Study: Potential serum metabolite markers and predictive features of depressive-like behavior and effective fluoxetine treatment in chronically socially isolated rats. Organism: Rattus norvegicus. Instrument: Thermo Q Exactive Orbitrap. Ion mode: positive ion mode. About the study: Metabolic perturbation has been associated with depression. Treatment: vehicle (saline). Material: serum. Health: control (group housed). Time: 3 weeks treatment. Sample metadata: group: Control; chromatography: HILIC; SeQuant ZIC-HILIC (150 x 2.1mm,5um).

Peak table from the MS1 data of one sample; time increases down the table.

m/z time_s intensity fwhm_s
782.5662 767 8.5e4 151
288.1908 767 6.4e4 26
288.0533 767 6.2e4 16
68.0495 767 4.4e4 82
180.0652 767 4.0e4 187
209.1378 767 3.9e4 72
137.0706 767 3.0e4 43
187.1074 767 2.7e4 26
368.4240 767 2.5e4 40
81.9878 767 2.3e4 43
288.0738 771 2.6e5 36
270.0633 771 2.4e5 26
417.1431 771 1.5e5 13
286.1389 771 1.4e5 13
191.0658 771 1.1e5 10
103.0864 771 4.7e4 220
89.0789 771 4.3e4 79
144.9819 774 8.8e5 43
154.9898 774 3.4e5 53
834.8869 774 3.2e5 16
401.1730 774 1.8e5 13
124.0886 774 1.4e5 39
126.0547 774 1.0e5 279
138.0547 774 7.6e4 63
295.1128 774 4.3e4 33
310.0556 774 3.6e4 33
199.1073 774 2.9e4 96
128.0618 774 2.9e4 69
106.0860 774 2.5e4 56
105.0738 774 2.4e4 62
180.1127 774 2.2e4 89
531.7676 774 2.2e4 23
270.0997 777 4.1e5 10
266.1590 777 2.1e5 16
89.0683 777 2.0e5 13
138.1023 777 2.0e5 29
268.1018 777 9.2e4 26
250.0912 777 6.9e4 23
320.1626 777 5.2e4 16
167.0892 777 3.4e4 105
195.9931 777 2.4e4 43
403.2289 781 1.3e6 16
305.1447 781 1.0e6 10
298.1001 781 9.2e5 16
238.0445 781 3.0e5 10
320.0820 781 2.2e5 16
522.2015 781 1.5e5 13
327.1265 781 1.3e5 10
260.0263 781 9.6e4 10
168.0651 781 4.6e4 23
205.0968 781 2.3e4 72
235.0920 784 8.5e5 16
342.0639 784 9.7e4 16
240.1336 784 7.4e4 13
259.1759 784 6.7e4 10
259.0913 784 5.3e4 20
133.0605 790 1.7e5 13
220.0812 790 8.5e4 26
215.1022 790 6.5e4 13
80.9478 790 5.3e4 43
347.2068 790 5.3e4 16
188.0913 790 4.1e4 141
212.1041 790 3.4e4 16
241.0287 790 3.3e4 53
105.0422 794 1.7e6 23
123.0852 794 1.5e6 108
144.9818 794 8.1e5 26
169.0967 794 5.3e5 26
141.1131 794 5.1e5 72
130.0860 794 4.8e5 226
123.0550 794 4.4e5 92
130.1587 794 4.4e5 79
152.0703 794 4.3e5 26
104.0703 794 4.2e5 30
146.9800 794 3.8e5 85
295.0950 794 2.3e5 13
135.0025 794 1.7e5 46
158.9637 794 9.8e4 46
226.9508 794 9.5e4 46
328.3199 794 8.1e4 536
647.8154 794 7.8e4 10
238.1113 794 7.5e4 99
221.0762 794 6.8e4 10
270.9767 794 6.4e4 46
124.0754 794 5.8e4 79
243.0944 794 5.2e4 13
191.0398 794 3.8e4 56
188.0702 794 3.4e4 96
216.9222 794 3.0e4 53
86.0233 794 2.8e4 36
174.1121 794 2.7e4 26
170.1171 794 2.6e4 92
165.1018 794 2.4e4 23
246.0941 797 2.5e5 33
338.1547 797 1.4e5 20
134.0597 797 1.1e5 23
83.0514 797 1.0e5 16
83.0683 797 1.0e5 23
151.0862 797 6.2e4 43
352.3199 797 4.9e4 112
371.3142 797 4.1e4 73
171.1124 797 3.1e4 30
784.5777 797 2.9e4 99
130.0608 797 2.6e4 30
294.2265 797 2.4e4 59
787.5998 797 2.2e4 73
277.0456 804 4.9e5 13
299.0275 804 2.5e5 10
224.1123 804 2.4e5 30
126.0216 804 1.1e5 17
243.0784 804 3.2e4 99
204.1226 804 3.1e4 92
138.9949 807 1.5e6 13
139.9875 807 7.2e5 13
224.0110 807 5.9e5 13
180.0213 807 5.1e5 13
181.0139 807 4.6e5 13
196.0163 807 4.6e5 13
223.9877 807 4.2e5 13
698.3389 807 3.7e5 13
354.9305 807 3.3e5 13
288.1907 807 3.1e5 20
169.9768 807 3.0e5 13
180.9893 807 2.9e5 13
110.0197 807 2.8e5 13
141.9830 807 2.8e5 13
181.9877 807 2.6e5 13
238.1542 807 2.6e5 17
157.0055 807 2.6e5 13
153.0105 807 2.4e5 20
141.9578 807 2.1e5 13
199.0006 807 2.1e5 13
128.9504 807 2.1e5 17
668.3334 807 1.7e5 23
145.9851 807 1.7e5 13
243.1443 807 1.6e5 17
262.1025 807 1.6e5 13
206.1017 807 1.5e5 26
226.0114 807 1.3e5 13
186.9805 807 1.3e5 17
155.9735 807 1.3e5 20
209.9454 807 1.2e5 13
200.9960 807 9.4e4 23
103.9549 807 9.2e4 13
137.9981 807 7.4e4 20
254.1491 807 4.5e4 20
582.2914 810 1.0e6 20
266.1588 810 2.0e5 13
72.0807 814 5.5e5 102
227.1383 814 3.0e5 13
124.0885 814 1.5e5 36
70.3117 814 1.5e5 13
643.8055 814 9.8e4 13
254.0934 814 6.5e4 92
786.5976 814 6.3e4 145
393.2962 814 6.3e4 63
245.1599 814 3.4e4 20
105.0696 814 2.5e4 33
224.0647 814 2.2e4 66
221.1101 817 7.6e5 262
84.0805 817 6.2e5 46
474.2545 817 1.1e5 17
250.1769 817 5.4e4 63
189.0728 817 4.1e4 30
589.3165 817 2.7e4 17
566.3200 817 2.2e4 30
777.3732 820 1.2e6 13
104.0703 820 4.0e5 46
238.0887 820 7.6e4 43
274.1750 820 6.2e4 13
81.0470 820 5.2e4 46
246.1075 820 5.1e4 13
783.5692 820 4.4e4 105
231.1697 820 3.4e4 13
96.0572 820 2.9e4 99
88.0755 824 7.5e5 102
60.0558 824 4.4e5 17
260.0521 824 2.4e5 10
61.0285 824 1.2e5 144
227.1748 824 7.4e4 13
305.1234 824 6.7e4 39
163.0710 824 5.0e4 20
154.0495 824 3.8e4 184
107.9666 824 3.6e4 49
198.0885 824 3.4e4 13
119.0601 824 2.6e4 69
82.0651 824 2.2e4 23
182.0920 827 6.4e5 17
109.0758 827 6.2e4 30
205.0411 827 2.9e4 181
174.1121 827 2.2e4 20
191.1032 830 8.9e4 13
99.0551 830 4.8e4 184
77.0911 830 3.4e4 207
238.0825 830 3.3e4 72
245.1853 833 1.2e6 13
197.0003 833 9.4e5 13
258.1209 833 9.2e5 16
86.0961 833 5.9e5 16
224.0112 833 4.5e5 13
